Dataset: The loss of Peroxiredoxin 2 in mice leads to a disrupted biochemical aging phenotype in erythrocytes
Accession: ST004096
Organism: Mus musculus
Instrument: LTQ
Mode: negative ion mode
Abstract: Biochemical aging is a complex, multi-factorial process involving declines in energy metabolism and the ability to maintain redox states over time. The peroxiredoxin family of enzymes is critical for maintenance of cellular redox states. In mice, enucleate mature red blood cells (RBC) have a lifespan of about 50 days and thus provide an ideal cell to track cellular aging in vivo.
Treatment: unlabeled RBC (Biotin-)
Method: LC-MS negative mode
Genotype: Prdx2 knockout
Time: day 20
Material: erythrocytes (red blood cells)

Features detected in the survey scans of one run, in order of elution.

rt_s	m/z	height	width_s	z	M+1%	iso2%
364	261.3	1.3e4	2	-	-	-
364	694.6	1.1e4	13	1	67	-
364	373.7	1.0e4	2	-	-	-
364	619.7	9.5e3	3	-	-	-
364	708.8	8.9e3	6	-	-	-
364	700.6	6.8e3	11	-	-	-
364	291.3	6.3e3	11	-	-	-
364	452.4	6.1e3	2	-	-	-
364	385.5	5.6e3	2	-	-	-
364	724.5	5.4e3	12	-	-	-
364	563.7	5.2e3	4	-	-	-
364	388.4	4.1e3	5	-	-	-
364	658.5	3.5e3	4	-	-	-
364	909.3	3.4e3	9	-	-	-
364	821.4	6.4e3	8	-	-	-
364	328.4	6.3e3	2	-	-	-
364	677.6	5.5e3	3	-	-	-
364	371.1	5.0e3	7	-	-	-
364	564.6	5.0e3	3	-	-	-
364	377.4	3.8e3	5	-	-	-
364	734.4	3.7e3	2	-	-	-
364	740.7	2.8e3	2	-	-	-
364	624.6	2.7e3	3	-	-	-
365	855.3	9.4e3	10	-	-	-
365	869.2	7.9e3	5	-	-	-
365	342.5	6.6e3	6	-	-	-
365	702.7	4.0e3	4	-	-	-
365	478.7	3.4e3	4	-	-	-
365	469.2	3.3e3	5	-	-	-
365	274.3	2.6e3	2	-	-	-
365	888.2	1.4e4	7	-	-	-
365	329.3	1.4e4	4	-	-	-
365	901.4	1.1e4	4	-	-	-
365	632.7	1.1e4	4	-	-	-
365	693.6	1.0e4	4	-	-	-
365	710.0	8.3e3	3	-	-	-
365	644.7	7.6e3	7	-	-	-
365	341.3	7.2e3	7	-	-	-
365	566.5	6.2e3	3	-	-	-
365	416.7	5.6e3	3	-	-	-
365	607.9	5.6e3	9	-	-	-
365	477.5	5.2e3	5	-	-	-
365	429.2	5.0e3	9	-	-	-
365	498.4	4.6e3	2	-	-	-
365	426.4	4.4e3	5	-	-	-
365	391.5	4.3e3	4	-	-	-
365	424.4	4.1e3	3	-	-	-
365	362.8	3.9e3	3	-	-	-
365	435.0	3.7e3	4	-	-	-
366	119.1	1.6e4	39	-	-	-
366	397.8	8.5e3	3	-	-	-
366	246.3	4.1e3	10	-	-	-
366	156.2	3.7e3	4	-	-	-
366	537.5	3.7e3	9	-	-	-
366	611.8	2.8e3	4	-	-	-
366	263.2	2.7e3	3	-	-	-
366	401.1	1.3e4	5	-	-	-
366	868.3	9.5e3	13	-	-	-
366	866.5	8.1e3	2	-	-	-
366	689.6	6.2e3	11	-	-	-
366	771.9	5.0e3	3	-	-	-
366	696.4	4.2e3	6	-	-	-
366	323.4	4.1e3	6	-	-	-
366	826.5	2.5e3	4	-	-	-
367	352.4	8.2e3	6	-	-	-
367	664.8	7.7e3	5	-	-	-
367	678.0	6.5e3	5	-	-	-
367	785.4	5.6e3	3	-	-	-
367	438.6	4.9e3	9	-	-	-
367	307.3	4.7e3	14	-	-	-
367	413.6	3.8e3	2	-	-	-
367	666.4	3.7e3	3	-	-	-
367	565.7	3.5e3	4	-	-	-
367	531.5	3.4e3	3	-	-	-
367	499.5	3.1e3	3	-	-	-
367	144.2	1.1e4	30	-	-	-
367	407.3	8.2e3	7	-	-	-
367	707.9	7.0e3	5	-	-	-
367	809.2	6.2e3	4	-	-	-
367	247.2	6.0e3	13	-	-	-
367	765.6	5.7e3	3	-	-	-
367	266.4	3.9e3	6	-	-	-
367	845.8	1.1e4	5	-	-	-
367	419.5	8.5e3	14	-	-	-
367	356.5	7.8e3	4	-	-	-
367	461.4	7.8e3	2	-	-	-
367	795.5	5.0e3	3	-	-	-
367	701.5	3.9e3	6	-	-	-
367	437.5	2.9e3	3	-	-	-
368	804.5	1.5e4	5	-	-	-
368	862.6	1.3e4	4	1	58	-
368	264.3	1.1e4	9	-	-	-
368	793.7	7.5e3	10	-	-	-
368	195.1	7.4e3	9	-	-	-
368	355.3	7.3e3	6	-	-	-
368	709.7	7.3e3	3	1	69	-
368	903.8	7.3e3	6	-	-	-
368	688.6	6.8e3	9	-	-	-
368	224.1	5.3e3	2	-	-	-
368	838.4	4.6e3	5	-	-	-
